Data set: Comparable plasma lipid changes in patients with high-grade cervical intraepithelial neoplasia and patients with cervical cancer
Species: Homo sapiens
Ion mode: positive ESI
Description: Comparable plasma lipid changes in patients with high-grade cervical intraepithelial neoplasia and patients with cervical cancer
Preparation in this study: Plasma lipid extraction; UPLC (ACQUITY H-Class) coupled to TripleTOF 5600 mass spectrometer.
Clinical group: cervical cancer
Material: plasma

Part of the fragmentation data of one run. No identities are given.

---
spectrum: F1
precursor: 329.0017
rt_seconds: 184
moz: [329.0035, 98.9856, 174.9903, 252.9948, 252.9993, 253.0038, 176.9884, 252.9903, 250.9942, 251.0076]
y: [100, 31, 27, 23, 23, 23, 19, 19, 15, 15]

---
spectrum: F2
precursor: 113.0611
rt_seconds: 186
moz: [113.0605, 113.0650, 69.0336, 69.0418, 56.0507, 56.0581, 58.0645, 65.0419, 67.0593, 68.0534, 84.0697, 84.9634, 85.0767, 95.0502, 95.0860]
y: [100, 40, 20, 20, 10, 10, 10, 10, 10, 10, 10, 10, 10, 10, 10]

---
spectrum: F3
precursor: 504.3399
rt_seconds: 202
moz: [504.3340, 504.3435, 445.2645, 445.2526, 482.3460, 59.0633, 235.1126, 243.1571, 301.1205, 404.2135, 416.9243, 418.9838, 419.1487, 424.3424]
y: [100, 38, 9, 6, 6, 3, 3, 3, 3, 3, 3, 3, 3, 3]

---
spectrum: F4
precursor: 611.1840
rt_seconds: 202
moz: [611.1929, 611.1859, 611.1789, 594.4623, 355.0746, 88.1109]
y: [100, 91, 62, 14, 9, 5]

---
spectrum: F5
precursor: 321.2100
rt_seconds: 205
moz: [321.2089, 263.1291, 85.1029, 149.0321]
y: [100, 3, 2, 2]

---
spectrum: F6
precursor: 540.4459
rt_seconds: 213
moz: [540.4389, 540.4488, 523.4229, 523.4131, 59.0699]
y: [100, 67, 10, 6, 3]

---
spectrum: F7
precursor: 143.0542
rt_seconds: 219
moz: [84.0812, 101.0100, 101.0057, 101.1123, 143.0542, 59.0623, 82.9990, 84.0786, 101.1037]
y: [100, 80, 61, 61, 61, 39, 39, 39, 39]

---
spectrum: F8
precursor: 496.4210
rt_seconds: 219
moz: [496.4196, 479.3927, 479.3989, 479.3865, 283.1672, 479.3773, 88.1135]
y: [100, 22, 22, 17, 11, 11, 5]

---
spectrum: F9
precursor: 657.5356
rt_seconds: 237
moz: [657.5309, 657.5382, 657.5454, 640.5023, 133.0814, 177.1234]
y: [100, 78, 67, 11, 5, 5]

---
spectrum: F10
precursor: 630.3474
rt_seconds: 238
moz: [630.3485, 630.3414, 568.3229, 548.3459, 568.3162]
y: [100, 68, 32, 22, 22]

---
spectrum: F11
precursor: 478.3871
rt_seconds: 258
moz: [478.3830, 478.3923, 88.1150, 88.1097, 88.1189]
y: [100, 52, 32, 22, 16]

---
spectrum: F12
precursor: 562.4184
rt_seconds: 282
moz: [562.4216, 562.4149, 178.1296, 371.8471, 412.9358, 413.0995, 413.2517, 458.9427, 461.2065, 502.2267, 502.7778, 504.3662, 518.1381, 518.8781, 518.9329, 518.9683, 521.1592, 531.6948]
y: [100, 65, 4, 4, 4, 4, 4, 4, 4, 4, 4, 4, 4, 4, 4, 4, 4, 4]

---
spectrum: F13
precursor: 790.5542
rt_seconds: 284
moz: [790.5539, 790.5618, 790.5460, 746.9456, 184.0766]
y: [100, 70, 69, 8, 4]

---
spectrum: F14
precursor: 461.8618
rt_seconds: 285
moz: [445.1154, 445.1273, 445.1094, 445.1332, 445.1392, 429.0968, 461.8585, 341.0128, 429.0851, 453.3445, 445.0945, 318.6938, 429.0734]
y: [100, 83, 55, 50, 33, 28, 28, 22, 22, 22, 17, 11, 11]

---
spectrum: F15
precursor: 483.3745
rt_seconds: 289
moz: [483.3767, 474.8658, 474.8566, 474.8751, 133.0864, 221.1344, 340.2149, 466.3542]
y: [100, 47, 35, 35, 8, 8, 8, 8]

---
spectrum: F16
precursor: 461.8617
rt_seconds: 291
moz: [445.1157, 445.1097, 445.1247, 445.1336, 461.8680, 445.1038, 453.3569, 429.0796, 429.0884, 429.0942, 445.1425]
y: [100, 55, 55, 50, 33, 28, 28, 17, 17, 17, 17]

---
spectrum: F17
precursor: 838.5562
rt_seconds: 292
moz: [838.5670, 838.5507, 838.5588, 820.5682, 820.5317, 820.5520, 820.5439, 802.5364, 820.5115, 802.5284]
y: [100, 96, 87, 31, 22, 22, 18, 14, 14, 9]

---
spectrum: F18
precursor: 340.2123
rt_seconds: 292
moz: [340.2148, 282.1768, 59.0644]
y: [100, 11, 5]

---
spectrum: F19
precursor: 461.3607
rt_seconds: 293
moz: [461.3665, 461.3574, 452.8480, 452.8540, 452.8691, 318.1919, 453.3443, 59.0677]
y: [100, 72, 39, 33, 17, 11, 11, 5]

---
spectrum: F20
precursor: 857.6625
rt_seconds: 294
moz: [857.6633, 857.6716, 449.3468, 795.8305, 796.2570, 804.8279]
y: [100, 71, 5, 5, 5, 5]

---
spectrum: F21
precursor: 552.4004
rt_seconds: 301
moz: [552.3948, 552.4048, 184.0711, 59.0754, 104.1065, 371.0929, 384.2862, 428.8664, 445.1161, 448.9907, 451.2479, 464.9921]
y: [100, 97, 12, 4, 4, 4, 4, 4, 4, 4, 4, 4]

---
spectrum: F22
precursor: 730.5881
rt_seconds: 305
moz: [730.5792, 730.5869, 730.5983, 339.6553, 349.7306, 624.9135, 624.9947, 626.7372, 626.7903, 638.1322, 645.8289, 655.5165, 668.7866]
y: [100, 95, 79, 5, 5, 5, 5, 5, 5, 5, 5, 5, 5]

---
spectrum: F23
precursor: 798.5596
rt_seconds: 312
moz: [798.5585, 798.5706, 798.5506, 780.5269, 780.5388, 780.5624, 780.5111, 391.2747]
y: [100, 75, 55, 25, 20, 20, 15, 10]

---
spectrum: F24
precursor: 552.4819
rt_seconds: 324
moz: [552.4838, 552.4771, 535.4738, 535.4607, 535.4509, 535.4378]
y: [100, 92, 23, 20, 16, 8]

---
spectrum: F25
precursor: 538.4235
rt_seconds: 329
moz: [538.4242, 538.4176, 281.0489, 283.0563, 505.0902, 521.1240]
y: [100, 75, 10, 10, 10, 10]

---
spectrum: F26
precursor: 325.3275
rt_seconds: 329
moz: [325.3262, 325.3313, 280.1560, 238.1553, 308.2676, 59.0612]
y: [100, 71, 13, 8, 8, 4]

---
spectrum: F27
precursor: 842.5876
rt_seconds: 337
moz: [842.5853, 842.5935, 824.5634, 824.5553, 824.5756, 806.5397, 824.5878, 824.6000, 718.7951, 184.0745]
y: [100, 56, 22, 18, 18, 11, 11, 11, 7, 4]

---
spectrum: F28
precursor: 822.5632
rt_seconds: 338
moz: [822.5657, 804.5439, 804.5560, 804.5359, 804.5199, 804.5760]
y: [100, 82, 62, 62, 45, 28]

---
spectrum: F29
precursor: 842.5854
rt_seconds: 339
moz: [842.5825, 824.5565, 824.5809, 824.5687, 806.5771, 824.5485, 806.5490]
y: [100, 52, 31, 26, 16, 16, 10]

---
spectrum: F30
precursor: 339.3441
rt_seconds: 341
moz: [339.3436, 59.0700, 281.2009, 322.3195, 59.0624]
y: [100, 10, 10, 10, 5]

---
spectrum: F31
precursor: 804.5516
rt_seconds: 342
moz: [804.5512, 804.5432, 804.5632, 379.8508]
y: [100, 90, 80, 10]

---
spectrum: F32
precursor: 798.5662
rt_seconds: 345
moz: [798.5585, 798.5745, 780.5347, 780.5189, 780.5426, 780.5544, 798.5665, 780.5624, 780.5703]
y: [100, 76, 68, 56, 48, 48, 48, 44, 40]

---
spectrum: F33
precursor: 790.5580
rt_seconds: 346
moz: [790.5533, 790.5612, 790.5692, 772.5460, 772.5303, 772.5538, 772.5695, 772.5381, 756.5444, 772.5106]
y: [100, 83, 61, 19, 16, 16, 14, 12, 7, 7]

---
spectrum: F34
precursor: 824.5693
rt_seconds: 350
moz: [824.5739, 824.5617, 806.5701, 806.5621, 806.5782, 806.5300, 806.5380, 806.5541, 806.6022, 804.0441]
y: [100, 50, 31, 26, 23, 17, 17, 17, 17, 6]

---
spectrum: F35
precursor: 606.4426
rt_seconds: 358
moz: [606.4390, 606.4459, 500.8540, 521.8342, 132.1366]
y: [100, 61, 9, 9, 4]

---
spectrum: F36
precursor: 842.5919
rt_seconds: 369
moz: [842.5892, 842.6014, 824.5713, 824.5835, 524.3665, 738.8272, 806.5636, 824.5470]
y: [100, 55, 15, 15, 10, 10, 10, 10]

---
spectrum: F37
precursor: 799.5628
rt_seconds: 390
moz: [799.5698, 799.5618, 781.5424, 781.5504, 781.5701, 781.5267, 781.5780]
y: [100, 90, 31, 26, 14, 12, 12]

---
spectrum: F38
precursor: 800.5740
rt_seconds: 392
moz: [800.5652, 800.5812, 782.5622, 782.5780, 782.5424, 798.0646]
y: [100, 61, 16, 14, 12, 5]

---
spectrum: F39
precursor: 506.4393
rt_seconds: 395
moz: [506.4337, 506.4464, 448.3796, 448.3915, 506.4400, 430.3798, 448.4035, 59.0611, 59.0741, 165.0865, 166.0901, 430.3652]
y: [100, 53, 42, 42, 42, 21, 21, 10, 10, 10, 10, 10]

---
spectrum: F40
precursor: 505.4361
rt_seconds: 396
moz: [505.4390, 505.4327, 447.3839, 447.3780, 447.3899, 447.3720, 447.3959, 165.0902, 165.0938, 429.3781, 447.3600, 59.0633, 496.8770]
y: [100, 80, 78, 59, 59, 54, 49, 44, 29, 29, 29, 20, 20]

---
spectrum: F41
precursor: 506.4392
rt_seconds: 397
moz: [506.4406, 448.3861, 448.3771, 448.3921, 165.0923, 448.3981, 59.0624, 166.0923, 430.3862, 429.3697]
y: [100, 52, 48, 33, 24, 24, 19, 14, 14, 9]

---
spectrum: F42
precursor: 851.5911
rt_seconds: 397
moz: [851.5961, 833.5797, 833.5878, 184.0730]
y: [100, 22, 17, 5]

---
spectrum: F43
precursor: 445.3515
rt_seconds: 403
moz: [445.3506, 59.0678, 428.3681, 59.0634]
y: [100, 45, 45, 34]

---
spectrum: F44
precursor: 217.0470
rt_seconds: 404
moz: [158.0079, 158.0115, 158.0186, 217.0438, 98.9742, 175.9915, 199.0969, 199.1686, 58.9668]
y: [100, 100, 62, 62, 38, 24, 24, 24, 12]

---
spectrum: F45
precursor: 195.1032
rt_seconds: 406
moz: [195.1000, 88.1135, 89.0603, 133.0815, 153.0847, 177.0860, 83.0646]
y: [100, 49, 49, 49, 49, 49, 24]

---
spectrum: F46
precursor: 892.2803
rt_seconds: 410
moz: [892.2791, 892.2875, 892.2706, 59.0644, 59.0589]
y: [100, 96, 68, 8, 4]

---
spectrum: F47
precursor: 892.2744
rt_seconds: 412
moz: [892.2662, 892.2747, 892.2874, 59.0667, 59.0602]
y: [100, 100, 77, 11, 3]

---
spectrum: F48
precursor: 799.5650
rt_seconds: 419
moz: [781.5649, 781.5531, 781.5255, 59.0677, 703.4452, 717.3106, 737.6791, 737.7751]
y: [100, 80, 61, 20, 20, 20, 20, 20]

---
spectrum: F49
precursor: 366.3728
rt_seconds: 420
moz: [366.3741, 88.1121, 88.1148, 88.1095, 88.1214, 349.3443]
y: [100, 62, 52, 40, 18, 9]

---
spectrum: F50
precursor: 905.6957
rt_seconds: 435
moz: [905.4861, 905.5371, 905.5244, 905.5031, 905.6987, 905.6859, 905.7072, 905.4691, 905.5499, 905.6647, 905.7200, 905.7327, 905.7455, 905.3373, 905.4436, 905.6476, 905.8093]
y: [100, 89, 84, 68, 52, 42, 42, 37, 36, 36, 31, 21, 16, 11, 11, 10, 10]

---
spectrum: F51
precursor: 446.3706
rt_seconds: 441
moz: [446.3709, 139.0805, 140.0838, 289.2938, 290.2992, 429.1229, 429.1756, 429.3688, 430.0834, 430.1245]
y: [100, 10, 10, 10, 10, 5, 5, 5, 5, 5]

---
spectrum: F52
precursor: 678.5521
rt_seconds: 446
moz: [678.5550, 678.5439, 184.0688, 59.0633]
y: [100, 82, 27, 7]

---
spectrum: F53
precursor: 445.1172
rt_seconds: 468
moz: [59.0635, 445.1187, 341.0105, 59.0591, 428.3950, 429.0971]
y: [100, 100, 76, 49, 49, 49]

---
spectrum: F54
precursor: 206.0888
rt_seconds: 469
moz: [150.0253, 150.0218, 206.0891, 149.0215, 149.0267, 149.0163, 146.9127, 57.0738]
y: [100, 61, 39, 33, 33, 28, 17, 5]

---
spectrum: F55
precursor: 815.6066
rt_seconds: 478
moz: [815.6011, 757.5396, 815.6172, 757.5590, 757.5513, 757.5746, 757.5201]
y: [100, 78, 63, 63, 52, 42, 21]

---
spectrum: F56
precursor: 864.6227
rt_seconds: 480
moz: [806.5641, 864.6119, 864.6202, 864.6285, 806.5761, 806.5480, 806.5881, 806.5280, 570.5526]
y: [100, 91, 91, 90, 72, 61, 50, 39, 28]

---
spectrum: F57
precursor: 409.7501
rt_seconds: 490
moz: [409.7527, 409.7441, 341.1808, 341.1704, 341.1886, 393.3241, 150.0327]
y: [100, 63, 58, 26, 26, 10, 5]

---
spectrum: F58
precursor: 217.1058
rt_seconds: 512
moz: [217.1044, 158.0134, 158.0099, 98.9757, 111.1188, 199.1350, 200.1811, 202.0867]
y: [100, 50, 41, 9, 9, 4, 4, 4]

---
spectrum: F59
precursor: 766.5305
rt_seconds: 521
moz: [766.5302, 706.4770, 104.1052, 640.9401, 642.8803, 682.6727, 692.2413, 703.5958, 704.5818, 704.9307, 706.4244]
y: [100, 8, 4, 4, 4, 4, 4, 4, 4, 4, 4]

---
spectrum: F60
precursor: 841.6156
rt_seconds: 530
moz: [783.5635, 807.5735, 841.6077, 841.6241, 783.5517, 783.5399, 783.5833, 807.5535, 783.6031]
y: [100, 86, 73, 68, 64, 59, 59, 45, 36]
